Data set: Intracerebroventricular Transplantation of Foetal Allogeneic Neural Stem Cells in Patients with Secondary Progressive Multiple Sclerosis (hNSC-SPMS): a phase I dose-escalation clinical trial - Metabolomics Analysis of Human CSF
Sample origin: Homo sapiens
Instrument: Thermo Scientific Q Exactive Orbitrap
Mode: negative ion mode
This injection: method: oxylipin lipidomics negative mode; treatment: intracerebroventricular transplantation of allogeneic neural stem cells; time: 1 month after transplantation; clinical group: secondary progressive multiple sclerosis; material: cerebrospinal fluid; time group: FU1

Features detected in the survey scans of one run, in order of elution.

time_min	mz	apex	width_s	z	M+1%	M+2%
4.42	451.022	5.8e4	2	-	-	-
4.42	221.154	2.9e5	3	-	-	-
4.42	224.031	1.8e5	10	-	-	-
4.42	248.960	7.7e4	3	-	-	-
4.42	154.086	6.0e4	6	-	-	-
4.42	126.055	5.9e4	24	-	-	-
4.42	730.180	5.6e4	2	-	-	-
4.42	241.181	5.4e4	3	-	-	-
4.43	250.145	1.7e5	2	-	-	-
4.43	532.020	8.5e4	2	-	-	-
4.43	171.102	7.8e4	24	-	-	-
4.43	120.055	7.1e4	3	-	-	-
4.43	173.117	5.9e4	1	-	-	-
4.43	213.149	5.6e4	3	-	-	-
4.43	498.094	5.4e4	2	-	-	-
4.43	203.059	5.1e4	2	-	-	-
4.43	411.158	5.1e4	2	-	-	-
4.43	731.177	4.6e4	2	-	-	-
4.43	141.066	4.2e4	23	-	-	-
4.43	315.058	4.2e4	2	-	-	-
4.43	127.037	3.3e4	4	-	-	-
4.43	497.093	9.1e4	3	-	-	-
4.43	315.254	5.0e4	1	-	-	-
4.43	215.009	4.4e4	1	-	-	-
4.43	594.123	4.3e4	2	-	-	-
4.43	164.927	4.2e4	2	-	-	-
4.43	391.126	3.0e4	2	-	-	-
4.44	127.086	4.0e4	2	-	-	-
4.44	242.055	3.8e4	2	-	-	-
4.44	317.072	2.9e4	1	-	-	-
4.44	493.070	2.8e4	1	-	-	-
4.44	379.269	2.7e4	1	-	-	-
4.45	645.066	2.8e5	3	1	53	36
4.45	635.037	1.4e5	2	1	55	58
4.45	505.052	7.7e4	8	-	-	-
4.45	157.086	5.3e4	23	-	-	-
4.45	524.062	4.0e4	1	-	-	-
4.45	108.044	4.3e4	2	-	-	-
4.45	112.039	3.6e4	2	-	-	-
4.46	369.127	5.3e4	2	-	-	-
4.46	180.972	1.3e5	4	-	-	-
4.46	457.051	1.3e5	3	-	-	-
4.46	160.973	5.2e4	4	-	-	-
4.46	159.978	4.5e4	23	-	-	-
4.47	232.924	3.2e5	2	-	-	-
4.47	582.049	2.8e5	2	1	61	30
4.47	434.129	2.5e5	2	-	-	-
4.47	379.156	2.5e5	7	-	-	-
4.47	452.072	2.4e5	3	-	-	-
4.47	465.055	2.2e5	2	1	29	38
4.47	503.069	2.2e5	3	1	31	-
4.47	305.964	2.2e5	3	-	-	-
4.47	465.092	2.2e5	2	1	38	-
4.47	313.165	1.7e5	8	1	22	-
4.47	488.108	1.7e5	2	-	-	-
4.47	527.020	1.5e5	3	1	48	-
4.47	491.090	1.4e5	2	-	-	-
4.47	306.961	1.4e5	2	-	-	-
4.47	507.139	1.4e5	3	-	-	-
4.47	487.054	1.3e5	3	1	31	-
4.47	540.094	1.3e5	2	-	-	-
4.47	433.013	1.3e5	4	-	-	-
4.47	634.015	1.2e5	3	-	-	-
4.47	244.997	1.2e5	2	-	-	-
4.47	478.091	1.1e5	3	-	-	-
4.47	363.042	1.1e5	3	-	-	-
4.47	287.044	9.3e4	3	-	-	-
4.47	667.048	9.1e4	3	-	-	-
4.47	347.150	7.6e4	1	-	-	-
4.47	569.067	7.1e4	4	-	-	-
4.47	505.125	6.9e4	3	-	-	-
4.47	102.955	6.6e4	4	-	-	-
4.47	266.963	6.5e4	4	-	-	-
4.47	348.010	6.1e4	3	-	-	-
4.47	255.197	5.2e4	21	-	-	-
4.47	154.946	3.9e4	3	-	-	-
4.47	159.102	3.8e4	3	-	-	-
4.47	347.011	3.1e5	2	-	-	-
4.47	350.970	2.5e5	2	-	-	-
4.47	689.111	2.3e5	2	-	-	-
4.47	761.150	2.3e5	2	1	58	47
4.47	274.972	2.0e5	2	-	-	-
4.47	301.006	2.0e5	3	1	23	-
4.47	539.094	1.8e5	2	-	-	-
4.47	690.111	1.7e5	2	1	64	-
4.47	347.028	1.4e5	3	-	-	-
4.47	717.106	1.1e5	2	-	-	-
4.47	390.262	1.0e5	2	-	-	-
4.47	483.059	9.3e4	3	-	-	-
4.47	302.985	9.1e4	3	-	-	-
4.47	469.043	9.1e4	2	-	-	-
4.47	388.866	8.0e4	2	-	-	-
4.47	156.980	8.0e4	4	-	-	-
4.47	146.982	7.8e4	4	-	-	-
4.47	128.958	5.8e4	3	-	-	-
4.47	233.924	5.7e4	2	-	-	-
4.47	530.003	5.3e4	3	-	-	-
4.47	431.124	5.1e4	6	-	-	-
4.47	421.032	4.7e4	4	-	-	-
4.47	131.034	3.2e4	6	-	-	-
